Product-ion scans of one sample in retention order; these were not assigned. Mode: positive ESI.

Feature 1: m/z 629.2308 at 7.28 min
629.2347	100
573.3749	11
366.3482	11
182.0738	11
543.6636	11
427.3647	10
545.5168	10
396.8320	10
455.3418	10
247.1963	9
318.2770	9
503.2964	9
585.4047	9
123.0811	9
148.8166	9
593.4018	9
261.1092	9
315.1988	9
262.1165	9
366.8931	9
410.3506	9
445.3499	9
455.3785	9
334.2490	9
627.3615	9
394.8481	8
182.1141	8
626.4009	8

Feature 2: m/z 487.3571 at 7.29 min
487.3607	100
257.1928	15
427.2083	13
352.2314	13
257.2167	11
363.2006	10
485.2826	10
332.3014	10
281.2030	10
155.8220	9
351.2384	9
138.1424	8
416.1203	8
192.2237	8
355.3349	8
192.1823	7
241.1565	7
271.1972	7
451.3174	7
163.0799	7
400.2253	7
428.2209	7
484.3973	7
354.3376	7
331.2102	6
469.3202	6
325.2711	6
411.7469	6

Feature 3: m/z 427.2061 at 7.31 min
427.2106	100
347.3245	14
311.2981	13
222.2012	12
425.2097	12
356.8891	12
192.9636	12
153.0908	11
261.1244	11
403.8041	11
361.2490	10
265.2510	10
281.1223	10
348.2557	10
424.2137	10
424.9929	10
379.8643	9
178.0247	9
265.1505	9
355.2178	9
385.1818	9
385.3303	9
365.1826	8
425.3130	8
231.1971	8
323.2419	8
347.2503	8
411.3705	8

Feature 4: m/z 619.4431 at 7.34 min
619.4363	100
169.0661	12
225.1244	11
410.6808	11
233.1109	11
275.1642	11
105.0375	10
223.1458	10
258.1133	10
193.0246	10
571.5931	10
413.2784	9
267.1509	9
611.3234	9
337.2537	9
600.9644	9
221.1113	8
291.2368	8
617.3727	8
571.3505	8
365.1220	8
373.1986	8
376.1381	8
550.8005	8
540.3405	7
427.1749	7
528.3553	7
158.1009	7

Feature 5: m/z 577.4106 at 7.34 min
575.4105	100
577.4122	22
397.3453	15
398.3491	14
495.3642	14
157.1064	12
276.7645	12
291.1960	11
279.1271	11
279.1537	9
454.2688	9
496.3807	9
147.0806	9
192.1572	9
462.2406	9
533.2803	9
108.9947	8
253.1965	8
357.3144	8
487.5558	8
515.0129	8
107.0523	8
505.3474	8
563.3480	8
237.1609	8
267.1623	8
329.2133	8
445.2695	8

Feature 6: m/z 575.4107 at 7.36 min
575.4160	100
397.3479	32
303.1820	16
573.3587	14
285.1735	14
267.1611	14
495.3749	13
366.1382	11
397.3908	11
506.2605	11
318.7775	10
335.3010	10
351.2529	10
277.1388	10
323.2565	10
369.3328	10
571.7311	10
515.5641	10
214.1289	10
343.8836	10
357.2203	10
495.5917	10
451.3633	9
571.5551	9
573.4314	9
322.1981	9
511.3562	9
263.1064	8

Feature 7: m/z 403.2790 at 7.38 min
403.2801	100
284.2780	14
371.3011	13
277.7784	12
372.8061	12
285.1744	11
401.2125	11
362.7808	10
380.2794	10
401.3401	10
283.2688	10
362.3998	9
157.0140	9
303.1734	9
363.0063	9
400.3134	8
305.1311	8
361.2300	8
385.3068	8
185.0915	8
335.2497	8
371.8076	8
385.2325	8
331.1587	8
163.1151	7
229.1407	7
213.0786	6
337.0999	6

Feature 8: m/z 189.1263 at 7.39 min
189.1234	100
145.0970	88
130.0757	44
89.0853	36
128.0677	34
147.1287	34
103.0539	33
143.0817	33
157.0788	31
187.0785	29
133.1079	25
186.0427	24
187.1738	23
95.0158	23
165.9823	23
171.1088	21
169.0970	20
174.0424	20
155.0796	19
161.1283	17

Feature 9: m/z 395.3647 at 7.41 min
395.3661	100
145.0987	37
133.0975	33
377.3243	29
131.0883	22
371.1644	22
322.1989	22
339.3155	21
284.1783	21
326.2043	19
93.0647	18
105.0713	18
141.0680	18
146.1050	18
161.1389	18
177.1182	18
213.1606	18
248.2554	18
393.2128	18
379.1986	18
195.1212	17
337.3824	17
142.1694	16
199.1425	16
353.3196	16
175.1476	15
295.2217	15
380.1643	15

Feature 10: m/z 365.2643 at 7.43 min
157.1031	100
251.0514	90
299.1989	85
273.9152	77
347.3073	73
95.0860	71
81.0599	67
249.1910	67
363.1823	65
298.9063	56
262.2363	52
292.1794	46
262.1686	42

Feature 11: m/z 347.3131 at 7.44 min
342.4173	100
221.1885	90
234.1521	65
123.1167	56
338.7404	44
280.9532	17
332.7993	12

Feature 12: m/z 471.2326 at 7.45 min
471.2354	100
469.3047	8
203.1761	6
391.3317	6
367.2718	6
389.2674	6
235.9763	6
453.3150	5
171.0804	5
298.2245	5
337.2064	5
142.9332	5
419.3825	5
325.3068	4
455.2707	4
338.9923	4
404.2047	4
359.2020	4
183.1010	4
313.2897	4
451.3148	4
464.0012	4
231.2034	4
383.6799	4
454.3751	4
144.1147	3
101.1275	3
266.1533	3

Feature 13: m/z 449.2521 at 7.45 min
369.2947	100
370.2974	52
447.2966	39
449.2581	24
242.9275	14
446.3666	13
163.8840	11
209.0509	11
320.2256	11
121.1039	10
378.2605	10
383.3447	10
447.2254	10
293.2001	10
363.2496	10
433.3141	9
264.1730	9
447.4395	9
371.2940	8
393.3503	8
309.3040	8
357.9469	8
447.3385	8
198.2191	8
368.3812	8
428.3684	7
243.9336	7
381.1771	7

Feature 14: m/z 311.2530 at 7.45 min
311.2548	100
307.8879	12
245.1070	10
199.1449	10
233.2295	10
123.1252	9
255.1163	9
295.2348	8
263.8658	7
77.9083	6
225.9465	6
198.2247	5
163.1434	5
127.9418	4
126.9083	4
296.3271	3

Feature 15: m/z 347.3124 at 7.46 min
345.2397	100
313.2783	71
307.2212	66
307.2665	58
285.1684	49
322.2447	48
283.0549	45
314.2981	43
217.1189	38
345.1805	38
311.1409	35
342.0518	23
235.1210	8

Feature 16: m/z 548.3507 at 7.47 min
548.3489	100
546.3759	21
180.1530	16
545.8784	15
545.3443	14
145.1079	14
275.7554	14
383.2196	13
311.2530	13
480.1828	13
420.8631	12
504.3195	12
516.8663	12
156.9742	11
482.3092	11
88.9257	11
164.0724	11
311.2916	11
382.2112	11
286.2043	11
446.2569	11
313.8428	10
334.1866	10
500.3929	10
537.8447	10
504.8104	10
529.3917	10
546.4507	10

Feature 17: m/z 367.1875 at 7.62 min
365.1375	100
111.1183	17
91.0575	17
365.3049	16
175.1526	15
318.1952	15
365.2657	15
105.0396	14
344.1830	14
365.1984	13
329.1739	13
123.1186	12
243.1013	12
188.9046	11
259.0769	11
299.1949	11
164.0650	11
195.0931	10
317.7161	10
112.9660	10
317.3721	9
252.8738	9
367.1882	9
117.0706	8
365.0805	8
343.0023	7
318.2236	5
281.1762	4

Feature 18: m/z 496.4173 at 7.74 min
479.3870	100
133.0807	34
177.1133	31
480.3919	27
337.0937	26
245.2290	21
285.2821	20
367.2749	19
161.1288	18
227.1213	18
199.1285	18
248.1739	18
494.3201	18
247.1664	17
423.3464	17
442.2978	17
483.0583	17
226.9503	16
284.1664	16
455.2801	16
205.0789	16
212.8818	16
283.1693	16
175.0081	15
321.2136	15
111.1101	14
221.1410	14
386.1955	14

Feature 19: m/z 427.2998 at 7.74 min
427.3004	100
425.2912	40
425.2142	10
309.2870	9
276.2787	9
226.9563	8
111.0786	8
176.0285	8
310.3065	8
311.2890	7
413.3442	7
380.2186	7
425.3466	7
376.7028	7
318.0856	7
386.2346	7
168.1439	6
319.8488	6
261.2185	6
411.3637	5
394.4057	4
407.3609	4
289.2267	4
337.1376	4
417.8806	3

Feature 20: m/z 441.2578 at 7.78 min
441.2558	100
338.8604	17
330.1494	16
387.2319	15
407.8060	15
95.0508	14
183.0579	14
289.7713	13
341.2865	13
177.1284	13
185.0751	13
248.2110	13
142.9343	12
385.0221	12
172.8814	12
183.1172	12
139.0749	12
325.2601	12
439.3219	12
166.0979	11
430.2493	10
435.2552	10
340.2137	10
412.7042	9
153.1304	9
311.2532	9
344.1273	7
399.1943	7

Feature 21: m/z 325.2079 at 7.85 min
325.2069	100
209.0938	19
323.1452	19
161.1258	16
105.9184	16
119.0861	15
158.9252	14
279.2194	13
124.1208	12
235.9820	11
323.2383	6
302.3734	5
319.2642	5

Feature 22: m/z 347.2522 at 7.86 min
347.2556	100
228.7582	11
183.1008	10
343.2082	9
325.1950	9
233.2261	8
345.2392	8
344.3743	8
121.0949	7
191.1733	7
151.0976	7
309.1845	7
325.7387	6
329.2708	5
210.0071	5
307.1928	5
320.6705	5
345.3871	1

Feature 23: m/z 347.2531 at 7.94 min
347.2537	100
141.9198	7
111.1160	5
249.1050	5
283.2184	4
77.0777	4
301.2045	4
137.9222	3
345.2368	3
272.9693	3
309.0793	3
277.1682	3
115.1573	2
205.1807	2
329.1478	2
273.0022	1

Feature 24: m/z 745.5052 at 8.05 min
745.5017	100
184.8831	49
562.8765	48
463.2495	44
645.3776	43
95.0878	42
584.8752	41
716.4181	39
375.1858	38
201.1382	35
366.1387	33
382.3014	33
439.3846	33
547.3035	32
243.1139	31
291.0708	31
743.1887	31
203.0515	29
693.3475	29
306.2699	28
555.2855	28
219.1710	27
173.1303	27
196.2264	27
313.2654	26
542.8148	26
687.5057	26
690.4627	26

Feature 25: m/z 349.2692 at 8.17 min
349.2710	100
273.7925	6
321.0524	5
136.1192	5
139.1665	5
325.2493	5
157.1289	4
172.8919	4
221.0547	4
329.0329	4
320.8492	4
344.6888	4
255.0972	4
306.1302	4
288.0359	3
225.0797	3
335.3194	3
272.1746	3
347.3842	3
347.2569	3
347.2989	3
345.6984	2
259.1472	2
329.1453	1

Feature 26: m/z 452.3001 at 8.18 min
452.3023	100
450.3222	6
382.7681	5
117.1481	5
168.1048	5
363.2116	4
441.3060	4
210.1170	4
327.1870	4
406.1397	4
204.1816	4
449.3572	4
232.1395	4
172.9861	4
294.2849	4
329.6831	4
300.7286	3
332.2358	3
383.2316	3
441.8045	3
446.2867	3
449.3262	3
450.2732	3
153.0860	3
184.9830	3
340.2064	3
442.3054	3
449.8240	3

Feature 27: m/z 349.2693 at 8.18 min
349.2702	100
337.2648	5
218.7673	4
220.9896	4
113.9156	4
347.2804	3
252.9338	3
347.1988	3
347.2507	3
177.1602	3
346.2574	3
220.2328	3
207.9760	2
272.9501	2
191.1626	2
346.3611	2

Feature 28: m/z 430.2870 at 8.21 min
430.2892	100
311.2863	22
428.3640	19
361.2685	15
273.1837	14
311.3074	14
270.8170	13
362.9313	13
315.2092	12
310.9760	12
415.3368	11
419.2808	11
315.2375	10
390.2734	10
427.3603	10
428.3175	10
214.0766	9
373.2355	9
383.3370	9
428.2289	9
313.3074	9
228.9573	9
427.2995	9
310.2604	8
312.2795	8
406.2121	8
309.2725	7
300.8633	6

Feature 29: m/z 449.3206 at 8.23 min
449.3229	100
381.2896	17
284.6884	15
367.2899	12
223.7413	11
199.1733	10
158.9859	9
447.3957	9
447.3160	9
119.0821	8
286.9361	8
149.0596	7
443.0094	7
444.2000	7
191.1050	6
242.9309	6
271.8073	4
444.8042	4
162.8234	4
361.1931	3
163.8027	2

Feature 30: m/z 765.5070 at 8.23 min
765.5154	100
763.5603	28
763.5488	22
255.1230	19
763.5246	19
413.3277	18
271.0990	17
747.4706	17
259.9011	16
715.2307	16
401.1937	16
521.3796	15
762.5485	15
269.9500	15
347.1140	14
706.4907	14
241.8309	13
365.1227	13
665.3971	13
676.9215	13
668.7488	12
726.2542	12
290.1717	12
509.5988	12
564.1003	12
240.1500	11
347.2104	11
751.6775	11

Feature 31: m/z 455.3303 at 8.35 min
455.3315	100
453.3234	39
453.7815	27
452.3072	23
180.1746	17
184.8857	17
130.0396	16
342.2508	16
241.9854	15
189.1016	13
385.1825	13
355.9203	13
385.2411	13
281.8942	13
413.8981	13
437.3383	13
330.7611	12
149.1324	11
206.0945	11
320.8672	11
414.2789	9
417.4244	5

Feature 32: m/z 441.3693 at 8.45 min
119.0861	100
399.3727	80
376.9951	78
416.3467	78
116.0690	76
307.1509	74
328.3288	74
400.2642	72
408.2477	69
426.1795	67
373.2674	65
439.2751	56
285.1680	54
439.2208	52
401.2643	44
194.0072	39
439.3376	28

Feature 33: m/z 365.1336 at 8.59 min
365.1336	100
226.9491	14
363.2183	7
252.8672	7
154.1319	6
158.9655	6
363.2840	6
251.0821	5
360.6972	5
243.0949	5
223.1994	5
183.1117	5
313.0360	5
349.3381	5
271.2329	4
317.2122	4
363.0977	4
288.1945	3
299.1532	3
363.1584	3
128.1310	3
351.4283	2

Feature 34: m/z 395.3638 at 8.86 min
395.3646	100
109.1027	26
145.0992	25
297.2626	24
165.1629	17
123.1118	16
299.2873	16
119.0862	15
201.1553	14
159.1146	13
391.4810	13
146.1057	13
259.0381	13
391.3747	13
241.1839	12
157.0989	12
160.1345	11
255.2051	11
273.8022	11
393.2896	11
130.0712	11
132.0856	11
368.3694	10
392.8961	10
353.3073	10
355.3155	10
391.7094	10
341.3120	9

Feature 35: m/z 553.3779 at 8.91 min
553.3793	100
551.0371	12
551.3767	10
551.6326	9
550.7112	6
550.4076	5
97.0677	5
299.2009	5
379.8873	5
543.3901	5
372.0799	5
199.0575	5
401.2362	5
469.2672	4
551.6863	4
550.9049	4
475.1710	4
226.9542	4
542.3688	4
519.7339	4
301.1423	3
314.3045	3
218.9052	3
330.7458	3
483.3626	3
528.2767	3
280.9919	3
374.0906	3

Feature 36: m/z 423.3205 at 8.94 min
423.3211	100
216.9178	63
380.3340	48
421.3593	44
282.1044	42
421.2226	42
352.3279	41
203.1759	40
406.3721	40
147.9436	35
311.2881	31
413.2864	26
345.1839	24
192.0771	19
418.3882	19
420.9897	16

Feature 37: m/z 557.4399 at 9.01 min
557.4376	100
554.6137	30
352.7949	22
466.8518	22
489.8743	19
487.2918	18
95.0507	17
231.1548	17
554.8903	17
321.2161	17
453.5264	16
279.2001	16
445.8574	15
513.3742	15
524.3685	15
413.3267	14
260.0192	13
200.9520	13
364.9278	13
288.9348	13
260.1123	12
555.4531	12
407.8579	12
429.2916	12
483.5644	11
489.0201	11
526.0471	11
277.0856	10

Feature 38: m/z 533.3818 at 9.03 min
533.3780	100
531.3449	39
226.9505	27
280.2817	21
530.3574	19
531.8511	18
531.4150	18
305.1449	17
475.4356	17
512.3145	16
495.3118	15
384.2017	14
531.6307	14
115.1039	13
297.2623	13
263.2383	12
296.2508	12
186.1268	11
228.9960	10
415.3602	8
529.4438	7
531.4609	6
524.4455	5
402.6647	2

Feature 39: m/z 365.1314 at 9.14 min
365.1346	100
226.9515	23
158.9614	11
247.0241	7
227.9555	6
302.2354	6
176.9616	6
357.7738	5
99.8525	5
282.9679	5
363.2448	5
236.0467	5
320.8528	5
232.2336	4
194.0991	4
328.0913	4
310.9549	4
301.2052	4
318.9021	4
249.0428	3
322.1054	3
328.8741	3
362.9463	3
335.3159	3
232.1396	2
355.3196	2
237.2132	2

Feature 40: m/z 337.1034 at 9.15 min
337.1038	100
335.1830	17
142.1194	17
319.1545	15
321.3056	14
304.3047	12
322.3234	12
119.9872	12
142.8820	11
170.1497	11
226.2159	11
303.2952	11
307.0782	10
262.1389	10

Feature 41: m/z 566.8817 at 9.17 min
430.9072	100
565.3643	58
564.8500	46
566.8878	36
158.9625	32
226.9466	28
362.9266	27
563.5560	26
564.3470	25
76.9449	24
283.2686	24
343.3002	24
563.4758	24
564.3757	24
412.9421	22
564.4003	22
416.8909	22
564.4158	22
170.9682	20
256.2647	20
282.8668	20
317.7792	20
531.8189	20
307.3044	19
313.2680	19
337.0924	19

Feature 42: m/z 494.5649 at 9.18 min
494.5629	100
427.4129	19
471.8015	15
168.8822	15
226.9491	14
231.2756	14
268.3197	14
330.0295	13
212.2512	12
271.3079	12
270.3122	12
362.9417	12
366.1681	12
366.2710	12
492.3396	12
295.9255	11
425.2553	11
462.9633	10
298.3340	10
158.9653	10
362.9000	9
423.3448	9
485.9391	9
243.2870	8
405.3171	8
339.2152	8
490.9583	7

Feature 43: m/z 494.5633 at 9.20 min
494.5645	100
226.9447	48
362.9173	30
268.3358	27
381.2529	25
299.3384	23
119.0881	21
270.3179	21
158.9678	20
487.0977	20
380.7215	19
491.4386	17
403.8035	16
298.3315	16
268.2982	15
285.9850	15
478.4563	14
491.3372	13
365.2885	13
491.3724	12
283.1512	11
361.0782	11
293.0221	11
453.3604	8
227.0482	6

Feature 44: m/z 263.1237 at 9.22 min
263.1247	100
261.1103	30
261.1292	27
187.0679	22
179.0488	16
261.1243	13
257.3241	11
149.9550	10

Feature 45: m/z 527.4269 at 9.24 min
527.4260	100
410.3062	8
320.8743	6
322.8454	5
184.8776	5
251.2401	5
391.9661	5
216.9988	4
437.2218	4
364.7574	4
525.4074	4
186.1409	4
521.2792	4
263.8530	4
389.8406	4
332.9438	4
388.8298	4
524.6007	4
455.3304	3
119.9066	3
369.3294	3
524.4377	3
525.5368	3
525.4164	3
315.1634	3
119.9437	2
482.3623	2
519.8397	2

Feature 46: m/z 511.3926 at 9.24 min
511.3953	100
226.9489	19
379.9232	18
306.9109	17
509.3286	17
441.4019	16
509.2345	15
469.3762	14
175.0394	12
341.7613	12
418.1690	12
422.3431	12
508.2289	12
501.4270	11
309.8995	11
263.1163	11
480.3754	10
158.9657	10
470.7830	9
441.2932	9
508.7181	8
508.4129	7
438.3629	6
504.8871	5
193.0220	2
324.9050	2

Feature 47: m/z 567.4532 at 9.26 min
567.4596	100
226.9509	59
565.4843	59
362.9222	42
564.8981	42
430.9134	34
294.9420	28
363.9283	27
565.5591	25
422.0005	21
432.3670	20
429.3387	19
158.9645	18
564.4062	18
557.3896	18
550.5573	17
546.6249	16
565.4493	16
294.9357	16
564.3368	15
526.1907	15
323.2647	15
423.1789	13
254.1927	13
314.1967	13
318.8460	13
227.9591	12
367.1799	12

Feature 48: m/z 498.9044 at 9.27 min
226.9506	100
496.5782	33
362.9225	27
497.3842	22
495.5646	20
497.3317	18
497.3491	17
226.9865	15
495.3496	15
365.1308	14
298.2048	13
495.8592	13
196.9439	13
496.2493	12
294.9397	12
283.1695	12
241.8343	11
458.1772	11
270.3135	10
435.1153	10
496.3602	10
90.9761	10
434.3268	10
456.3344	10
296.9413	10
227.9501	9
225.9681	9
429.3140	8

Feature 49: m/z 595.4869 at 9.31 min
595.4952	100
593.5000	18
592.5027	17
593.4417	16
593.5824	13
226.9493	13
310.3296	13
561.2418	12
219.2115	11
545.0548	11
457.3656	10
269.3083	10
122.9858	9
593.9265	9
438.3615	9
142.0549	9
184.8878	9
320.8626	9
281.2860	8
592.0575	8
478.4390	8
593.4285	8
282.2911	8
352.9066	8
233.1894	8
592.3869	8
327.3194	7
456.8592	7

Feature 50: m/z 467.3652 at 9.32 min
467.3678	100
429.3615	24
465.3658	15
411.3651	13
235.8962	12
128.0676	11
176.1413	11
430.9050	11
452.4244	11
428.3678	10
429.3281	10
464.4117	10
329.2379	10
321.0944	9
425.3781	9
465.4460	9
226.9403	8
128.9543	8
335.0562	8
357.1594	7
428.0918	7
299.1938	7
174.8756	6
430.3804	5

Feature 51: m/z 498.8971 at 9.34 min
226.9512	100
362.9106	25
496.5597	23
158.9665	19
107.0109	18
497.3755	18
495.5788	18
496.5940	16
365.1254	15
227.8830	15
352.6639	14
455.4144	13
296.9399	13
495.8614	13
496.4067	13
335.2642	12
149.0956	11
455.3082	11
90.9719	11
294.9393	11
496.2914	11
271.3145	10
496.6506	10
459.8852	10
331.2529	10
497.3073	9
244.9602	9
367.1897	8

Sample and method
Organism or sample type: Homo sapiens
Acquired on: maXis
Material: skin swab
Method: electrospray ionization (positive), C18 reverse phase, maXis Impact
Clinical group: healthy
Extract: ethanol-water (1:1)
Study: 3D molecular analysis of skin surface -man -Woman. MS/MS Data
